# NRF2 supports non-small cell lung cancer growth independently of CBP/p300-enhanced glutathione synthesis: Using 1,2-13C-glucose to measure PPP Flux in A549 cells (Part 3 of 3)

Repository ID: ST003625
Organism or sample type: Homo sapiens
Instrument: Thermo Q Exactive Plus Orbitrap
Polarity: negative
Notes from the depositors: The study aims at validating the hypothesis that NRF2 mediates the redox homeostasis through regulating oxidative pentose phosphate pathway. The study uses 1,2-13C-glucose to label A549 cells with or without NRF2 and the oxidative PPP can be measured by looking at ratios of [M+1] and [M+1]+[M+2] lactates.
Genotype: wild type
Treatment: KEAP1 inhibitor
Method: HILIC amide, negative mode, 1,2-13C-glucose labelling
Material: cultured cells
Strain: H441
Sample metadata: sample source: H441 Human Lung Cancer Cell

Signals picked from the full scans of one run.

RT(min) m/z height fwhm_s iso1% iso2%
5.10 307.080 3.2e5 5 - -
5.10 506.992 3.6e6 8 - -
5.10 346.030 6.9e5 4 26 -
5.11 507.995 2.3e6 8 - -
5.11 259.022 1.7e6 2 - -
5.11 273.002 1.6e6 2 6 -
5.11 275.009 8.3e5 2 - -
5.11 290.555 4.5e5 2 46 -
5.11 61.017 5.0e6 5 - -
5.11 134.046 1.9e6 5 - -
5.11 510.002 1.4e6 8 18 -
5.11 302.052 6.3e5 2 - -
5.11 259.141 4.5e5 5 - -
5.11 690.058 3.9e5 5 - -
5.12 274.141 3.1e5 5 - -
5.12 60.992 1.1e6 18 - -
5.12 320.063 1.1e6 3 19 -
5.12 472.076 5.1e5 2 79 -
5.12 291.518 5.0e5 2 - -
5.12 383.553 2.9e5 2 - -
5.12 290.013 2.2e6 2 42 -
5.12 289.010 2.2e6 2 26 -
5.12 380.543 2.1e6 2 27 -
5.12 381.546 1.9e6 2 56 -
5.12 177.031 1.3e6 2 - -
5.12 323.029 9.2e5 2 21 -
5.12 291.016 7.9e5 2 - -
5.12 473.079 7.6e5 2 59 -
5.12 351.061 4.8e5 3 - -
5.12 200.993 3.4e5 1 - -
5.12 116.033 3.0e5 2 - -
5.13 91.030 1.6e6 3 - -
5.13 115.030 1.5e6 2 - -
5.13 585.047 1.3e6 2 31 20
5.13 113.023 1.2e6 2 16 -
5.13 175.024 9.3e5 2 - -
5.13 300.001 5.5e5 2 - -
5.13 353.068 4.2e5 3 - -
5.13 158.924 4.0e5 5 - -
5.13 292.527 3.5e5 1 - -
5.13 349.054 7.0e5 2 - -
5.13 64.337 5.4e5 2 - -
5.13 301.004 5.1e5 2 55 -
5.13 406.005 4.6e5 2 - -
5.13 292.020 4.0e5 2 - -
5.14 132.962 6.0e5 2 - -
5.14 407.008 3.9e5 3 - -
5.14 89.990 2.9e5 9 - -
5.15 87.007 8.5e5 4 - -
5.15 132.965 6.9e5 2 - -
5.15 114.935 5.6e5 2 - -
5.17 89.023 4.0e6 3 - -
5.17 114.055 2.0e6 11 - -
5.17 91.030 1.6e6 3 - -
5.17 61.017 4.9e6 1 - -
5.17 119.016 9.5e5 1 - -
5.17 259.022 9.4e5 3 - -
5.17 176.935 5.0e5 5 - -
5.17 221.060 2.9e5 3 - -
5.18 155.001 3.5e6 2 - -
5.18 305.045 1.4e6 17 - -
5.18 113.014 5.9e5 6 - -
5.18 134.046 2.3e6 2 - -
5.18 178.972 4.3e5 7 - -
5.19 61.017 4.9e6 2 - -
5.19 88.039 2.9e6 15 - -
5.19 114.935 5.3e5 2 - -
5.19 321.055 3.5e5 2 - -
5.19 89.023 3.7e6 3 - -
5.19 132.963 7.1e5 3 - -
5.20 486.975 1.1e6 5 28 10
5.20 483.965 2.9e6 5 - -
5.20 484.968 1.9e6 5 - -
5.20 485.971 1.4e6 5 - -
5.21 482.961 4.7e6 5 - -
5.21 134.046 2.2e6 2 - -
5.21 402.995 2.3e6 5 - -
5.21 425.081 1.7e6 4 21 9
5.21 504.943 3.3e5 3 53 -
5.21 405.002 9.8e5 5 - -
5.22 403.998 1.4e6 5 - -
5.22 67.906 1.2e6 1 - -
5.22 154.946 1.4e6 3 - -
5.22 221.030 1.0e6 2 - -
5.22 406.005 6.2e5 5 - -
5.22 407.009 6.2e5 5 - -
5.22 68.017 4.7e5 1 - -
5.22 554.124 4.5e5 3 - -
5.22 178.983 3.0e5 2 - -
5.23 277.024 2.9e6 8 10 7
5.23 67.906 2.1e6 2 - -
5.23 186.992 2.0e6 5 4 -
5.23 316.060 1.8e6 3 28 -
5.23 396.602 1.8e6 2 29 -
5.23 272.089 1.5e6 2 12 -
5.23 304.061 1.2e6 2 - -
5.23 156.981 1.2e6 13 - -
5.23 306.568 1.1e6 2 - -
5.23 154.974 1.1e6 11 - -
5.23 307.069 1.0e6 2 39 -
5.23 173.957 9.5e5 3 18 -
5.23 196.054 9.3e5 2 - -
5.23 283.264 9.2e5 159 - -
5.23 133.063 6.9e5 3 - -
5.23 197.993 5.8e5 2 - -
5.23 234.913 3.8e5 2 - -
5.23 252.924 3.3e5 2 - -
5.23 174.946 4.0e6 3 - -
5.23 195.050 2.4e6 3 - -
5.23 174.954 7.9e5 3 - -
5.23 232.979 7.0e5 3 - -
5.23 67.905 6.1e5 2 - -
5.23 128.034 5.5e5 3 - -
5.23 667.065 3.3e5 2 - -
5.23 276.021 3.2e5 8 - -
5.23 68.129 3.0e5 2 - -
5.24 184.985 2.7e6 5 - -
5.24 338.049 7.2e5 2 - -
5.24 334.026 6.0e5 2 37 -
5.24 179.037 5.4e5 208 - -
5.24 296.063 4.1e5 3 - -
5.24 333.029 1.4e6 2 23 -
5.24 255.233 1.4e6 228 - -
5.24 633.127 9.8e5 3 25 -
5.24 132.964 7.1e5 4 - -
5.24 232.924 5.0e5 3 - -
5.24 119.034 4.6e5 19 - -
5.24 248.023 3.0e5 12 - -
5.25 119.016 1.1e6 5 - -
5.25 133.008 6.8e5 5 - -
5.25 89.023 3.4e6 2 - -
5.25 91.030 1.5e6 3 - -
5.26 61.017 5.1e6 2 - -
5.27 113.014 8.0e5 2 - -
5.28 89.023 3.5e6 2 - -
5.28 119.016 9.4e5 2 - -
5.29 134.046 2.3e6 3 - -
5.29 91.030 1.7e6 3 - -
5.29 133.008 6.1e5 4 - -
5.29 113.014 9.1e5 2 - -
5.29 133.063 5.8e5 5 10 -
5.29 117.009 5.6e5 3 - -
5.29 298.913 3.7e5 3 - -
5.30 78.958 4.5e6 2 - -
5.30 339.992 3.3e5 6 - -
5.30 61.017 5.0e6 1 - -
5.31 196.894 1.1e6 5 - -
5.31 158.938 5.4e5 55 - -
5.31 231.978 4.3e5 15 - -
5.31 91.030 1.7e6 3 - -
5.32 61.017 5.1e6 3 - -
5.32 132.962 4.7e5 3 - -
5.32 111.008 3.9e6 5 1 27
5.33 191.010 3.9e5 7 - -
5.33 338.989 2.2e6 7 - -
5.33 481.977 2.1e6 4 39 24
5.33 159.113 1.7e6 3 11 -
5.33 117.009 5.9e5 2 - -
5.33 176.935 5.6e5 8 - -
5.33 132.965 5.5e5 2 - -
5.33 402.011 5.3e5 4 33 24
5.33 484.987 3.3e5 4 - -
5.33 190.936 3.0e5 2 - -
5.34 61.987 1.7e6 8 - -
5.34 119.016 1.1e6 3 - -
5.34 252.999 3.9e5 3 - -
5.34 362.978 2.9e5 7 - -
5.34 89.023 3.6e6 2 - -
5.34 140.985 3.2e5 29 - -
5.35 173.008 1.0e6 35 - -
5.35 119.034 4.0e5 6 - -
5.35 194.946 6.5e5 7 - -
5.35 191.010 4.3e5 5 - -
5.35 191.104 3.8e5 3 16 -
5.35 113.014 1.1e6 2 - -
5.35 171.910 3.7e5 8 - -
5.36 111.008 4.6e6 3 - -
5.36 131.082 1.8e6 1 - -
5.36 91.030 1.7e6 2 - -
5.36 112.011 1.4e6 12 - -
5.36 191.028 3.9e5 6 - -
5.36 191.027 3.7e5 8 - -
5.37 127.000 2.2e6 31 - -
5.37 134.046 2.1e6 6 - -
5.37 87.007 6.2e5 5 - -
5.37 133.020 3.6e5 16 - -
5.38 131.082 3.8e6 1 - -
5.38 174.101 4.3e5 3 - -
5.38 155.001 4.1e6 10 - -
5.38 61.987 2.0e6 2 - -
5.38 71.013 9.8e5 12 - -
5.38 133.008 8.7e5 6 - -
5.38 94.979 7.1e5 21 - -
5.38 111.008 3.2e6 2 - -
5.38 123.901 4.9e5 52 - -
5.39 131.082 4.2e6 3 6 -
5.39 255.107 7.9e5 4 - -
5.39 271.081 4.3e5 4 - -
5.39 156.077 3.8e5 3 - -
5.39 293.063 3.7e5 3 - -
